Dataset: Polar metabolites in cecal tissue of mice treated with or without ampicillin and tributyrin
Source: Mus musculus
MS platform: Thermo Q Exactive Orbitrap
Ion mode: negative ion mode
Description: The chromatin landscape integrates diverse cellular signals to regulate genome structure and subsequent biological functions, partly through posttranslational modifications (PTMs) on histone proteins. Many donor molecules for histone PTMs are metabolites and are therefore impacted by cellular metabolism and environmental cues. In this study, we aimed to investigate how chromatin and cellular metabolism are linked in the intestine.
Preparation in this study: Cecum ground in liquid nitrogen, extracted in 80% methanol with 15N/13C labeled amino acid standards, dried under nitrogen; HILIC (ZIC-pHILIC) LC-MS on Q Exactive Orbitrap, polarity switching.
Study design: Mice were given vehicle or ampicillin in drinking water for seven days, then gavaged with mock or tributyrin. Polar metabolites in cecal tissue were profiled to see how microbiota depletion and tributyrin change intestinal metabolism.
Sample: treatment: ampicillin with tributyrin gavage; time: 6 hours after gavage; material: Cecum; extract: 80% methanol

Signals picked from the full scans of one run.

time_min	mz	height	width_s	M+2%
14.14	80.965	5.0e4	9	-
14.14	123.918	4.5e4	8	-
14.15	559.169	1.1e5	11	5
14.15	465.128	4.1e4	17	-
14.17	413.135	7.7e4	17	-
14.17	106.981	6.4e4	9	-
14.17	340.115	6.0e4	15	-
14.17	250.020	5.3e4	9	-
14.20	109.041	2.3e5	125	-
14.20	254.034	5.7e4	34	-
14.20	124.040	3.9e4	11	-
14.23	316.034	1.4e5	19	-
14.23	138.987	4.5e4	15	-
14.27	135.051	4.8e4	192	-
14.27	399.095	4.3e4	8	-
14.27	493.047	9.2e4	19	5
14.30	389.073	1.9e5	19	-
14.30	369.084	1.0e5	13	-
14.30	230.013	8.7e4	17	-
14.30	124.053	4.8e4	8	-
14.30	771.064	1.0e5	13	29
14.30	646.050	7.4e4	11	-
14.30	787.037	5.3e4	11	39
14.33	339.074	9.0e4	13	-
14.33	113.036	8.9e4	8	-
14.33	135.971	4.4e4	45	-
14.34	521.034	1.5e5	11	16
14.34	537.008	7.3e4	11	26
14.36	271.004	2.5e5	13	-
14.36	269.014	2.2e5	15	-
14.36	327.087	1.4e5	13	-
14.36	286.978	1.0e5	12	-
14.36	302.136	5.5e4	8	-
14.36	133.014	5.2e4	27	-
14.36	314.019	4.1e4	13	-
14.36	365.053	4.0e4	17	-
14.37	464.109	7.2e4	15	-
14.37	543.018	4.6e4	10	-
14.37	558.991	4.6e4	10	27
14.39	275.088	1.8e5	12	-
14.39	191.995	7.9e4	31	-
14.39	205.035	6.9e4	17	-
14.39	191.037	5.9e4	15	-
14.39	138.987	5.7e4	6	-
14.39	268.018	4.2e4	15	-
14.39	114.056	4.0e4	25	-
14.40	515.143	5.7e4	27	-
14.43	103.999	2.1e5	59	-
14.43	59.014	1.9e5	8	-
14.43	245.078	1.8e5	12	-
14.43	254.015	1.5e5	13	-
14.43	144.006	1.2e5	19	-
14.43	107.036	1.2e5	19	-
14.43	264.109	1.1e5	15	-
14.43	205.072	7.8e4	19	-
14.43	226.012	5.9e4	13	-
14.43	112.017	5.3e4	30	-
14.43	170.021	4.9e4	12	-
14.46	231.099	1.5e5	13	-
14.46	114.020	1.5e5	15	-
14.46	115.040	1.2e5	193	-
14.46	72.993	1.0e5	49	-
14.46	161.009	7.7e4	27	-
14.46	95.025	7.6e4	38	-
14.46	209.067	7.4e4	13	-
14.46	262.014	6.3e4	17	-
14.46	305.063	5.5e4	12	-
14.46	278.043	5.5e4	12	-
14.46	230.067	5.1e4	17	-
14.46	236.005	5.0e4	15	-
14.46	174.013	4.5e4	19	-
14.46	189.077	4.5e4	13	-
14.46	323.073	4.2e4	12	-
14.46	215.056	4.2e4	12	-
14.49	71.014	2.6e5	21	-
14.49	121.030	2.0e5	26	-
14.49	140.072	7.3e4	25	-
14.49	199.034	7.1e4	10	-
14.49	170.997	5.9e4	21	-
14.49	179.997	4.9e4	21	-
14.50	473.164	5.9e4	12	-
14.52	161.057	7.3e4	12	-
14.52	273.029	7.3e4	13	-
14.52	237.062	6.6e4	15	-
14.52	180.067	5.6e4	15	-
14.52	159.066	5.3e4	21	-
14.52	125.900	4.5e4	10	-
14.52	175.061	4.4e4	19	-
14.55	105.019	9.1e4	42	-
14.55	245.093	8.5e4	15	-
14.55	377.002	5.1e4	10	-
14.56	503.120	7.6e4	28	-
14.56	454.085	3.9e4	23	-
14.59	299.025	4.0e5	15	4
14.59	59.014	1.6e5	6	-
14.59	298.029	1.1e5	15	-
14.59	787.118	9.5e4	15	12
14.59	509.094	6.5e4	19	-
14.59	537.168	6.4e4	17	-
14.59	686.101	5.1e4	15	-
